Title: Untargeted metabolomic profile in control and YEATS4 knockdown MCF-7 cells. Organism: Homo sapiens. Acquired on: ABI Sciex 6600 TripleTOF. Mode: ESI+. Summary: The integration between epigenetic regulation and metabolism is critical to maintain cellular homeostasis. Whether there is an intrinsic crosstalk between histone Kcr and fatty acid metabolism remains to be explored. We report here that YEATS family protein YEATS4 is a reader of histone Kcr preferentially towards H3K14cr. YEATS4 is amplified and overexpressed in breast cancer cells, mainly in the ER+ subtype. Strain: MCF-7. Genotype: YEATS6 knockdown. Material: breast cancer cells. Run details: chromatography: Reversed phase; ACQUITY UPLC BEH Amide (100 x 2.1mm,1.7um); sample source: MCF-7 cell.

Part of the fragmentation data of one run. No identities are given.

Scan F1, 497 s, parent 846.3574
(72.0831,4)
(810.2728,4)
(810.6009,4)
(827.7924,10)
(827.9501,84)
(828.1281,100)
(828.2939,74)
(828.4476,59)
(828.6255,8)
(828.7833,4)

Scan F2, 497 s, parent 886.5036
(106.9911,33)
(123.9009,33)
(145.8837,33)
(314.9639,33)
(353.1991,33)
(491.2471,33)
(533.7335,33)
(544.5934,33)
(642.8756,33)
(647.8453,33)
(654.0592,33)
(683.3858,33)
(700.5649,33)
(739.7005,33)
(746.4583,33)
(752.8458,33)
(827.9582,67)
(828.1321,100)
(828.2939,100)
(828.4719,67)
(869.4623,67)
(886.5146,67)

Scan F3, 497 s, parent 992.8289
(75.9139,33)
(122.9813,33)
(215.2259,33)
(224.7892,33)
(283.0433,33)
(284.9333,33)
(378.8482,33)
(424.4347,33)
(538.2919,33)
(578.0764,33)
(583.8145,33)
(590.7622,33)
(630.3093,33)
(703.8683,33)
(827.9622,67)
(828.1240,100)
(828.2858,100)
(828.4516,67)
(828.6296,33)
(832.1326,33)
(842.4985,33)
(886.7322,67)

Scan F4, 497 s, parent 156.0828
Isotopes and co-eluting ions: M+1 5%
(56.0513,9)
(68.0509,4)
(81.0489,10)
(82.0553,22)
(83.0628,59)
(93.0485,41)
(95.0629,10)
(110.0744,100)

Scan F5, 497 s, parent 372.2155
(44.9194,6)
(56.0502,9)
(81.0451,12)
(82.0527,12)
(83.0628,47)
(93.0485,32)
(95.0629,9)
(110.0744,100)
(123.0530,6)
(136.0603,6)
(163.0395,6)
(174.9940,6)
(184.0829,12)

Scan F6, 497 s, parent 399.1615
(56.0502,4)
(74.0629,4)
(97.0297,43)
(102.0574,39)
(136.0636,69)
(145.0345,4)
(250.1023,100)
(298.1082,13)

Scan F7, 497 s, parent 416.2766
(46.0663,18)
(56.0534,6)
(57.0712,6)
(70.0689,6)
(71.0890,6)
(78.1004,6)
(82.0693,6)
(84.0842,6)
(86.0974,6)
(97.0338,12)
(102.0574,24)
(111.0453,12)
(120.0826,6)
(129.0595,12)
(136.0669,24)
(145.0108,6)
(156.0775,12)
(175.0163,6)
(244.0430,6)
(250.1001,100)
(298.1107,18)
(416.2776,12)

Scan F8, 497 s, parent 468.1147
(78.9385,33)
(93.0390,33)
(104.1078,33)
(130.0898,67)
(136.0652,100)
(152.0654,33)
(154.0684,33)
(193.8889,33)
(206.0601,67)
(333.7140,33)
(348.0387,33)
(358.7807,33)
(369.8994,33)
(375.7907,33)
(381.7368,33)
(388.2085,33)
(408.0095,33)
(408.9013,33)
(414.4903,33)
(424.3044,33)
(450.1349,33)
(451.1194,33)

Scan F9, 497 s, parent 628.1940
(63.0476,50)
(104.0247,50)
(117.0755,50)
(129.1090,50)
(136.0652,50)
(144.9956,50)
(169.1082,50)
(231.8391,50)
(259.0353,50)
(270.1493,50)
(283.0528,50)
(290.7773,50)
(329.2083,50)
(346.0672,50)
(378.3615,50)
(399.3523,50)
(460.2603,100)
(469.2007,50)
(481.8451,50)
(492.1353,50)
(508.6170,50)
(529.9901,100)

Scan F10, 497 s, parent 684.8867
(76.9102,33)
(115.8924,33)
(122.1535,33)
(170.0910,33)
(184.0905,33)
(217.1891,33)
(221.0815,33)
(235.9486,33)
(267.0170,33)
(313.1955,33)
(316.0697,33)
(341.0424,67)
(342.0320,33)
(355.3231,33)
(356.0626,33)
(357.3101,33)
(378.7661,33)
(402.2220,33)
(429.1206,67)
(430.1081,67)
(442.2563,33)
(545.9685,100)

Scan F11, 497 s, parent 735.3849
(63.0655,50)
(64.9804,50)
(74.0955,50)
(106.0498,100)
(173.8154,50)
(241.8197,50)
(324.7762,50)
(377.0013,50)
(391.2103,50)
(400.3611,50)
(446.9442,50)
(460.4171,50)
(468.5282,50)
(486.4805,50)
(598.5450,50)
(604.0278,50)
(610.1083,100)
(611.8973,50)
(632.9017,50)
(636.8429,50)
(638.7666,100)
(655.5588,100)

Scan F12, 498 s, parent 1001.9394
(183.1878,33)
(185.0968,33)
(205.9149,33)
(209.9130,33)
(212.1976,33)
(228.9062,33)
(229.1848,33)
(237.8218,33)
(343.0412,33)
(344.0075,33)
(350.0525,33)
(352.0748,33)
(366.9941,33)
(367.8373,33)
(446.4749,33)
(447.2978,33)
(456.7335,33)
(466.9386,33)
(490.8889,33)
(504.7261,67)
(655.7712,100)
(974.2166,67)

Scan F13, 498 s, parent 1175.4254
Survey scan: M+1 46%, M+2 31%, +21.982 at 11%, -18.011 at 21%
(254.1884,1)
(268.8481,1)
(270.0708,1)
(336.7245,1)
(345.1528,1)
(346.6688,1)
(348.1016,1)
(359.8676,1)
(374.9004,1)
(376.3712,1)
(378.9412,1)
(398.7543,1)
(434.2422,1)
(471.2029,1)
(554.1360,1)
(705.6591,1)
(1001.3359,1)
(1001.9497,3)
(1002.1232,2)
(1002.3501,3)
(1080.8302,1)
(1175.4232,100)

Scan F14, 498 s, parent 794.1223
(67.0323,3)
(70.0691,5)
(86.0976,4)
(101.0747,3)
(158.9687,3)
(169.0976,3)
(186.0831,3)
(248.7600,3)
(260.9234,3)
(266.2602,3)
(281.2215,3)
(290.1504,3)
(301.2082,3)
(313.0046,3)
(313.1713,3)
(315.9105,3)
(343.1694,3)
(346.0496,3)
(461.2749,4)
(696.1060,4)
(774.8738,4)
(794.1180,100)

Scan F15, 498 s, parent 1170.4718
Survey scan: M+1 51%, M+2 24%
(145.0534,5)
(163.0613,4)
(325.1240,70)
(343.1303,3)
(487.1885,84)
(505.1976,4)
(649.2496,100)
(667.2632,9)
(811.3109,90)
(829.3110,21)
(973.3677,67)
(991.3745,19)
(1135.4332,28)
(1153.4233,29)
(1170.4777,19)

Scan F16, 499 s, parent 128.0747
(40.9794,3)
(42.0342,3)
(43.0342,3)
(46.0530,3)
(49.9330,3)
(50.9160,3)
(54.0360,8)
(55.0563,100)
(55.9241,3)
(57.0076,3)
(60.0109,3)
(67.0438,3)
(67.8888,3)
(68.0522,3)
(71.0773,3)
(73.9578,3)
(74.9072,3)
(82.0682,72)
(91.0558,4)
(97.0728,4)
(100.0712,4)
(101.9398,4)

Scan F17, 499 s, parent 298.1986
(55.0563,40)
(61.0123,20)
(75.0289,40)
(81.9218,20)
(82.0707,20)
(83.0578,20)
(84.0844,40)
(87.0482,40)
(95.0850,20)
(97.0299,20)
(98.9748,20)
(126.0236,20)
(132.0917,20)
(136.0688,80)
(136.9341,100)
(140.0799,20)
(165.0955,40)
(178.1015,40)
(193.1151,100)
(195.1378,40)
(239.1135,100)
(262.9386,40)

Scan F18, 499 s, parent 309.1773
(76.0218,100)
(77.0275,34)
(81.0364,23)
(84.0496,34)
(86.9945,23)
(110.0643,23)
(116.0197,23)
(117.0210,34)
(126.0583,23)
(128.0814,23)
(130.0532,34)
(142.0361,23)
(143.0445,23)
(157.0661,23)
(162.0257,46)
(163.0326,23)
(176.0742,23)
(179.0537,23)
(180.0518,34)
(208.0788,23)
(225.0953,34)
(238.0802,23)

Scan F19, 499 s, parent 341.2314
(46.0654,50)
(60.0795,25)
(70.0655,50)
(76.0267,25)
(81.0351,25)
(86.1041,25)
(91.0290,25)
(98.9860,50)
(105.0883,25)
(109.0273,50)
(126.0599,25)
(127.0401,50)
(130.0532,25)
(162.0811,25)
(165.0233,25)
(168.0356,25)
(179.0537,25)
(184.0813,25)
(185.0704,25)
(262.9591,50)
(263.9468,100)
(332.0250,50)

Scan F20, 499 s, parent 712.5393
(70.0691,33)
(84.0818,67)
(86.0950,33)
(106.0529,67)
(127.0433,33)
(129.1077,100)
(164.9240,33)
(184.0813,33)
(185.1717,33)
(197.9473,33)
(199.0701,33)
(217.0901,67)
(244.1753,33)
(263.9400,33)
(266.1112,33)
(309.0836,33)
(330.3881,33)
(389.1984,33)
(402.8291,33)
(404.1926,33)
(406.6913,33)
(613.7181,67)

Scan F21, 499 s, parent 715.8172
(70.0667,100)
(84.0457,50)
(119.0762,50)
(120.0782,50)
(129.1077,50)
(201.0917,50)
(211.1512,50)
(226.1360,100)
(253.1682,50)
(259.9436,50)
(260.1000,50)
(269.0860,50)
(276.2007,50)
(292.1407,50)
(295.6752,50)
(297.1584,50)
(340.1328,50)
(345.1456,50)
(348.6636,50)
(351.2822,50)
(361.8037,50)
(566.3383,100)

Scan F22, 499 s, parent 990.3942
(147.1223,15)
(158.1794,15)
(170.9025,15)
(172.1707,15)
(231.2515,15)
(245.0611,15)
(255.9980,15)
(289.1052,31)
(291.2382,15)
(297.6819,15)
(299.0948,15)
(319.1585,15)
(325.1341,100)
(391.4697,15)
(406.9379,15)
(412.7905,15)
(415.0865,15)
(431.2552,15)
(435.2745,15)
(444.6840,15)
(487.1916,62)
(649.2209,31)

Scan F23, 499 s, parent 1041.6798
(133.8370,40)
(163.0577,20)
(184.0756,20)
(187.2198,20)
(224.7728,20)
(228.1333,20)
(229.8005,40)
(240.1643,20)
(266.0309,20)
(325.1392,40)
(335.9185,20)
(336.3230,20)
(349.7640,20)
(353.8260,20)
(378.9502,40)
(391.3334,20)
(422.3333,20)
(423.2377,20)
(476.0454,20)
(479.1259,20)
(487.1388,20)
(1041.6760,100)

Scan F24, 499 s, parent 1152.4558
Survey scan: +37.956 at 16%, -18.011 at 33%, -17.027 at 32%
(172.8204,25)
(192.8906,25)
(194.1124,25)
(201.1655,25)
(261.0256,50)
(297.2068,25)
(325.1367,25)
(329.7932,25)
(443.9493,25)
(444.1773,25)
(446.0750,25)
(450.0732,25)
(453.6670,25)
(455.2609,25)
(459.7428,25)
(487.1947,100)
(495.4622,25)
(506.7625,25)
(649.2460,50)
(811.3149,100)
(973.3721,75)
(1042.0117,50)

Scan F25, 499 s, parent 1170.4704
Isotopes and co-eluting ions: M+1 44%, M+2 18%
(145.0500,8)
(163.0667,11)
(325.1265,79)
(343.1277,5)
(451.1770,5)
(487.1916,100)
(488.1971,5)
(592.2229,5)
(649.2353,74)
(667.2560,18)
(775.2769,5)
(811.3109,85)
(829.3030,26)
(973.3765,72)
(974.3633,8)
(991.3701,17)
(1135.4285,26)
(1153.4233,34)
(1154.4354,5)
(1170.4777,18)

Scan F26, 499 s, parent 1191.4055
(177.9421,28)
(224.0086,14)
(241.7263,14)
(251.7814,14)
(254.8615,14)
(255.2835,14)
(258.9634,14)
(265.9347,14)
(277.2901,14)
(281.7379,14)
(325.1291,28)
(487.1885,56)
(536.0585,28)
(649.2568,56)
(698.5851,28)
(811.3109,56)
(829.2827,28)
(922.7310,28)
(973.3633,56)
(1071.2894,28)
(1153.3995,28)
(1191.3942,100)

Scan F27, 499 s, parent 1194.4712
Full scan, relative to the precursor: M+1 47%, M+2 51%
(163.0613,12)
(168.0830,12)
(179.1477,12)
(184.0737,12)
(204.0962,12)
(210.8286,12)
(222.1028,48)
(248.8420,12)
(266.0172,12)
(366.1500,24)
(384.1633,60)
(487.1792,24)
(546.2192,36)
(708.2800,24)
(870.3345,36)
(983.7517,24)
(1014.4059,24)
(1032.4164,36)
(1176.4762,60)
(1191.3553,24)
(1191.6707,24)
(1194.4716,100)

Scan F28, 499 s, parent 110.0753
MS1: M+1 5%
(40.0233,5)
(42.0351,6)
(43.0415,13)
(44.0198,5)
(45.9044,5)
(46.9558,5)
(49.0619,5)
(51.0675,5)
(54.0329,6)
(54.9896,5)
(56.0514,61)
(59.9391,5)
(61.0606,5)
(65.0406,5)
(66.0339,26)
(67.0450,6)
(69.0517,6)
(69.9809,5)
(81.0490,26)
(82.0567,35)
(83.0617,100)
(93.0487,41)

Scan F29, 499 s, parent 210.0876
(42.0351,6)
(56.0482,11)
(58.0640,6)
(59.0502,14)
(67.0565,9)
(70.0667,11)
(84.0831,100)
(88.0819,6)
(106.0934,6)
(111.0114,6)
(123.0158,6)
(132.0465,6)

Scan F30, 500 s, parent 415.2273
(59.0491,100)
(84.0805,33)
(84.9591,33)
(88.0081,33)
(119.0915,33)
(123.0579,33)
(137.0443,33)
(148.0596,33)
(179.1195,33)
(179.9179,33)
(192.1320,33)
(256.9005,33)
(258.0551,33)
(262.8657,29)
(266.0263,29)
(267.1369,29)
(269.8935,29)
(270.1452,29)
(270.8965,29)
(303.8677,33)
(317.0555,33)
(397.2131,33)

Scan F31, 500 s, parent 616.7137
(70.0655,50)
(142.1869,50)
(185.2080,100)
(207.9369,50)
(265.1194,50)
(359.0929,50)
(380.2837,50)
(399.9712,43)
(400.3141,43)
(401.6593,43)
(408.9163,43)
(420.8298,50)
(459.2367,50)
(485.8245,50)
(488.0791,50)
(509.8612,50)
(541.0909,50)
(562.8420,50)
(585.1678,50)
(599.1481,50)
(605.6224,50)
(616.7054,100)

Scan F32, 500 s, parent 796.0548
(70.0702,50)
(80.9466,50)
(86.9447,50)
(140.1747,50)
(146.1846,50)
(146.9451,50)
(175.8580,50)
(184.0756,50)
(204.0982,50)
(271.0214,50)
(331.7177,50)
(356.1084,50)
(360.6979,100)
(366.1499,50)
(451.0546,50)
(454.6524,50)
(471.2801,50)
(503.2064,50)
(556.2830,50)
(571.3896,50)
(577.5437,50)
(616.6984,100)

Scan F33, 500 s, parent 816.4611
(114.0242,50)
(120.0828,50)
(176.9163,50)
(180.0555,50)
(196.0144,50)
(198.0522,50)
(217.0238,50)
(269.3282,50)
(385.8867,50)
(421.9001,50)
(422.0791,50)
(451.2098,50)
(461.4771,50)
(467.7264,50)
(467.8267,50)
(504.6860,50)
(512.4858,50)
(521.2819,50)
(574.1847,50)
(576.7064,50)
(796.0558,100)
(796.4285,100)

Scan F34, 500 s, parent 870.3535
(70.0691,100)
(72.0844,100)
(90.1128,50)
(173.2160,50)
(204.0882,50)
(222.1091,100)
(237.1898,50)
(257.8226,50)
(275.9765,50)
(328.2636,50)
(351.3665,50)
(357.7200,50)
(366.1526,50)
(370.2219,50)
(384.1743,100)
(399.7604,50)
(528.2098,50)
(546.2159,50)
(615.5542,50)
(708.2949,50)
(714.6412,50)
(870.3427,100)

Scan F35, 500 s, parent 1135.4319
(175.1263,100)
(179.1816,100)
(213.2455,50)
(216.1035,50)
(220.0508,50)
(236.2384,50)
(239.1765,50)
(254.1956,50)
(370.1461,50)
(470.0818,50)
(474.9116,50)
(484.7688,50)
(487.1853,100)
(540.0649,50)
(561.9489,50)
(562.3787,50)
(593.9855,50)
(719.8730,50)
(721.5443,50)
(740.2715,50)
(741.6411,50)
(749.5616,50)

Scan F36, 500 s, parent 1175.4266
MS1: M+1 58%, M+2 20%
(175.1282,1)
(179.1816,1)
(193.2421,1)
(197.0329,1)
(221.2554,1)
(244.1774,1)
(260.8598,1)
(266.9831,1)
(273.2493,1)
(277.8076,1)
(282.0234,1)
(301.9794,1)
(437.9291,1)
(528.1840,1)
(540.0813,1)
(543.3850,1)
(552.7452,1)
(823.2433,3)
(999.5198,3)
(1055.6019,3)
(1129.9561,3)
(1175.4159,100)

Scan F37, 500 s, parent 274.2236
(46.0635,15)
(54.9593,15)
(57.0724,15)
(58.0683,15)
(69.0715,15)
(70.0679,15)
(72.0438,15)
(81.0743,15)
(84.0831,52)
(85.0692,15)
(95.0864,15)
(96.9496,15)
(99.0574,15)
(102.0605,46)
(110.0761,15)
(112.1173,100)
(136.0688,15)
(144.1088,39)
(200.1383,82)
(238.9267,31)
(257.2002,53)
(274.2236,39)

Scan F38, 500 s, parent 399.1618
(56.0514,6)
(97.0313,34)
(102.0562,32)
(136.0655,63)
(145.0365,5)
(250.1028,100)
(298.1088,8)

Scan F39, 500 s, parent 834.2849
(70.0655,4)
(74.0654,4)
(86.1002,4)
(97.0340,8)
(102.0562,10)
(107.9689,4)
(136.0639,10)
(185.8723,4)
(204.1043,4)
(206.0565,4)
(231.1404,4)
(249.8317,4)
(250.1006,39)
(252.8530,4)
(264.1067,6)
(298.1209,4)
(310.9146,4)
(338.1011,4)
(355.0801,4)
(357.0824,6)
(441.6662,4)
(834.2843,100)

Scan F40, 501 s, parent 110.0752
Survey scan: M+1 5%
(41.9641,5)
(54.0360,5)
(56.0513,82)
(66.0350,49)
(69.0481,5)
(81.0464,33)
(82.0541,30)
(83.0616,100)
(93.0472,41)
(110.0746,5)

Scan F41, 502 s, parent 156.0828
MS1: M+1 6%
(56.0513,9)
(68.0509,4)
(81.0464,8)
(82.0541,18)
(83.0616,58)
(93.0472,35)
(95.0630,8)
(110.0746,100)

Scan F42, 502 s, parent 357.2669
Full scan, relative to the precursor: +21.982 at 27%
(56.0503,12)
(70.0702,12)
(72.0844,6)
(81.0490,9)
(82.0528,37)
(83.0616,63)
(84.0843,9)
(93.0459,46)
(95.0658,9)
(110.0746,100)
(112.0607,6)
(119.8734,3)
(121.0456,6)
(124.0779,6)
(142.0879,6)
(149.0033,6)
(229.1574,9)
(260.9550,6)
(288.9043,6)
(295.1291,6)
(298.1911,6)
(357.2707,18)

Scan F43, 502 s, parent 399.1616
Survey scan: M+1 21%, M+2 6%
(56.0503,4)
(61.0101,3)
(97.0298,33)
(102.0576,28)
(136.0670,50)
(145.0330,4)
(250.1026,100)
(298.1135,6)

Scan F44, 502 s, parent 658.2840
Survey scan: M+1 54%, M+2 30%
(70.0690,15)
(97.0284,22)
(102.0576,22)
(136.0687,43)
(138.0612,22)
(152.0933,7)
(152.9994,7)
(156.0303,7)
(157.0237,7)
(163.0648,7)
(165.1604,7)
(168.0738,30)
(174.0047,7)
(186.0887,7)
(196.9933,7)
(204.0901,100)
(250.1049,78)
(264.0996,15)
(366.1604,30)
(452.7961,15)
(603.6867,15)
(613.6898,15)

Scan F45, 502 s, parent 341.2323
(46.0712,33)
(58.9800,33)
(63.0522,33)
(70.0667,33)
(86.1002,33)
(109.0303,67)
(127.0401,100)
(132.0319,33)
(148.0442,33)
(185.0799,33)
(195.1260,67)
(202.0974,33)
(207.0118,33)
(223.9792,67)
(228.1014,33)
(250.9681,33)
(253.2017,33)
(262.9545,100)
(263.9559,67)
(270.7415,33)
(315.2389,33)
(323.0392,33)

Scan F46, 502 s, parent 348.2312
(70.0679,4)
(97.0312,7)
(98.9832,4)
(136.0671,100)

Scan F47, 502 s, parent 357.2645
(50.0443,8)
(53.9699,8)
(59.9804,8)
(63.9436,8)
(70.0679,23)
(84.0843,15)
(86.0989,15)
(88.0397,8)
(98.9832,8)
(122.1600,8)
(124.0780,15)
(128.0766,8)
(129.1077,8)
(136.0622,44)
(142.0880,15)
(184.0661,15)
(207.1311,15)
(226.1613,15)
(229.1639,23)
(242.1547,31)
(295.1413,15)
(357.2629,100)

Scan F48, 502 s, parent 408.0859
(123.0594,67)
(138.9643,33)
(145.0720,33)
(149.0188,33)
(149.8125,33)
(169.0153,33)
(170.0858,33)
(171.8720,33)
(172.7908,33)
(173.8676,33)
(180.1083,67)
(184.0832,33)
(186.1483,33)
(189.1341,33)
(196.1954,33)
(208.1152,67)
(253.1301,100)
(254.1126,67)
(262.0619,100)
(288.0523,100)
(356.1322,67)
(390.0778,67)

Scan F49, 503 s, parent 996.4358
(145.0720,67)
(192.8300,67)
(204.0962,100)
(205.0751,33)
(206.0726,33)
(214.9790,33)
(223.9581,33)
(271.9777,33)
(281.9738,33)
(283.1834,33)
(286.0831,33)
(293.2563,33)
(296.9283,33)
(366.1606,67)
(480.2801,33)
(483.5380,33)
(512.2185,100)
(513.2114,67)
(658.2977,100)
(691.2755,67)
(771.2047,67)
(974.8458,67)

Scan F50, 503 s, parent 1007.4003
(213.2085,25)
(217.1978,25)
(217.9440,25)
(219.2760,25)
(249.2789,25)
(286.0902,25)
(292.1431,25)
(316.2627,25)
(317.0755,25)
(325.9531,25)
(329.6655,25)
(334.3414,25)
(344.9863,25)
(346.2980,25)
(353.7863,25)
(357.2921,25)
(369.0114,25)
(370.0190,25)
(378.3895,25)
(383.3896,25)
(996.3676,50)
(996.7402,100)

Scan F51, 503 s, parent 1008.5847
(94.0191,100)
(138.9229,100)
(194.0458,100)
(226.8424,100)
(311.2318,50)
(318.8498,50)
(323.8860,50)
(324.9694,50)
(338.0184,50)
(343.7450,50)
(347.0490,50)
(360.2843,50)
(366.9544,50)
(370.3733,50)
(371.7594,50)
(375.9413,50)
(376.4456,50)
(455.2518,100)
(573.3498,100)
(588.8350,50)
(706.3475,100)
(826.9491,100)

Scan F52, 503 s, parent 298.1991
(60.0436,25)
(78.9399,25)
(122.0886,25)
(128.8891,25)
(130.0693,25)
(132.9184,25)
(133.0789,25)
(136.0672,100)
(136.9358,75)
(140.0717,25)
(148.1008,25)
(154.9387,25)
(165.0920,50)
(166.1066,50)
(193.1191,50)
(214.9606,50)
(224.1518,50)
(226.0854,50)
(226.2883,50)
(239.1267,100)
(262.9319,50)
(272.0822,50)

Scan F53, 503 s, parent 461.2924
(43.0277,25)
(57.9175,25)
(72.0845,25)
(85.1004,25)
(115.0817,25)
(132.9282,25)
(133.1129,25)
(136.0656,50)
(156.0779,25)
(165.0920,25)
(175.0018,25)
(181.9388,25)
(231.7969,25)
(242.1155,25)
(282.2053,25)
(302.0138,25)
(356.6844,25)
(360.9170,25)
(366.8928,25)
(390.2224,75)
(444.2694,100)
(461.2903,50)

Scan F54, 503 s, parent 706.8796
(162.0437,25)
(180.8126,25)
(184.0795,25)
(196.9936,25)
(203.9699,25)
(215.1337,25)
(216.7715,25)
(223.9246,25)
(226.1129,25)
(230.1267,50)
(230.2931,25)
(231.0487,25)
(235.1037,25)
(245.0546,25)
(245.9927,25)
(323.6687,50)
(354.0906,50)
(389.2319,50)
(534.8101,50)
(604.3749,50)
(656.6045,50)
(706.8710,100)

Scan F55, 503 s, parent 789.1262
(70.0656,100)
(190.9904,50)
(192.0387,50)
(196.1227,50)
(204.0622,50)
(248.7424,50)
(258.0259,50)
(267.0269,50)
(272.2353,50)
(277.1967,50)
(281.9386,50)
(284.6920,50)
(286.0025,50)
(294.8326,50)
(303.9684,50)
(349.2046,100)
(497.2597,100)
(519.0610,100)
(556.1276,100)
(706.9906,100)
(713.7253,100)
(782.4233,100)

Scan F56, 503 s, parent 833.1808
(70.0726,50)
(185.2273,25)
(187.2353,25)
(190.9515,25)
(193.2168,25)
(198.8303,50)
(272.8176,25)
(274.0958,25)
(275.0436,25)
(281.0520,25)
(281.2853,25)
(283.6852,25)
(354.0642,50)
(355.0777,75)
(356.0901,100)
(363.4203,50)
(504.1277,50)
(541.8074,50)
(578.1623,50)
(591.4335,50)
(704.1124,50)
(758.0392,50)

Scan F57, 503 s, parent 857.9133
(70.0668,100)
(236.1802,100)
(273.9352,100)
(342.0692,100)
(397.2413,100)
(436.3485,50)
(437.9441,50)
(441.8171,50)
(448.1256,50)
(448.7119,50)
(452.4947,50)
(453.5176,50)
(458.1384,50)
(518.2704,100)
(542.2852,100)
(705.1384,100)
(828.2919,100)
(828.4578,100)
(828.6196,100)
(833.1445,100)
(833.4772,100)
(840.8331,100)

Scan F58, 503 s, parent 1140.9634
(192.1127,67)
(230.9269,67)
(272.0683,33)
(282.8053,33)
(286.9421,33)
(288.8712,33)
(303.1652,33)
(311.7654,33)
(315.7608,33)
(316.7105,67)
(320.9388,33)
(327.6810,33)
(329.6862,33)
(828.2839,67)
(828.4619,100)
(828.6155,67)
(833.2987,67)
(841.7828,67)
(907.7996,67)
(1065.2819,67)
(1123.9509,67)
(1127.9923,67)

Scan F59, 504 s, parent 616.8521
(70.0703,75)
(86.0990,50)
(101.0776,50)
(102.0605,75)
(130.0532,50)
(131.0826,50)
(149.0378,75)
(156.0849,75)
(183.0837,75)
(184.0853,50)
(201.0958,50)
(206.0647,50)
(206.9735,50)
(223.1577,50)
(250.9572,50)
(256.1353,75)
(260.1772,50)
(280.7246,50)
(302.8130,50)
(357.1649,75)
(584.5905,75)
(616.8524,100)

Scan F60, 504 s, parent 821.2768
(70.0644,22)
(75.9263,22)
(80.9175,22)
(125.0270,22)
(226.1319,22)
(226.9294,22)
(229.1769,22)
(233.9974,22)
(260.1137,22)
(343.8364,22)
(363.0989,22)
(385.2054,22)
(391.4393,22)
(411.3814,22)
(441.2295,22)
(482.5839,22)
(491.6752,22)
(528.4395,22)
(588.9991,22)
(686.8344,22)
(689.6364,22)
(821.2853,100)

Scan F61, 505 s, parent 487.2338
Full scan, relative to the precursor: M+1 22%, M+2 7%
(84.0831,4)
(85.0291,10)
(91.0451,7)
(97.0299,4)
(100.0783,4)
(127.0434,6)
(128.0735,22)
(144.0701,6)
(145.1026,24)
(146.0827,6)
(147.1173,4)
(163.1134,100)
(169.0977,6)
(205.1256,15)
(241.1281,13)
(271.1419,7)
(289.1627,7)
(307.1595,12)
(325.1774,15)
(367.1835,11)
(469.2202,6)
(487.2322,21)

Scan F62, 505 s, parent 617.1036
(44.0506,40)
(67.9282,40)
(74.9608,40)
(84.0818,40)
(86.0990,40)
(102.0563,40)
(110.0747,40)
(136.0672,40)
(156.0796,100)
(183.0798,100)
(185.1011,40)
(201.0879,60)
(210.0887,40)
(256.1286,40)
(270.1154,40)
(327.1774,40)
(339.1332,40)
(341.2042,40)
(349.1757,40)
(356.0847,40)
(584.8351,60)
(617.1036,60)

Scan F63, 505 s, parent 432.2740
(45.0364,4)
(70.0679,4)
(84.0831,8)
(86.9618,4)
(89.0620,6)
(102.0577,4)
(104.1110,4)
(119.0870,6)
(129.1078,31)
(133.0919,6)
(135.0887,4)
(147.1156,4)
(158.0982,6)
(165.0685,4)
(175.1227,35)
(177.1183,4)
(258.1252,6)
(286.2022,8)
(303.2191,6)
(414.2482,8)
(415.2442,16)
(432.2746,100)
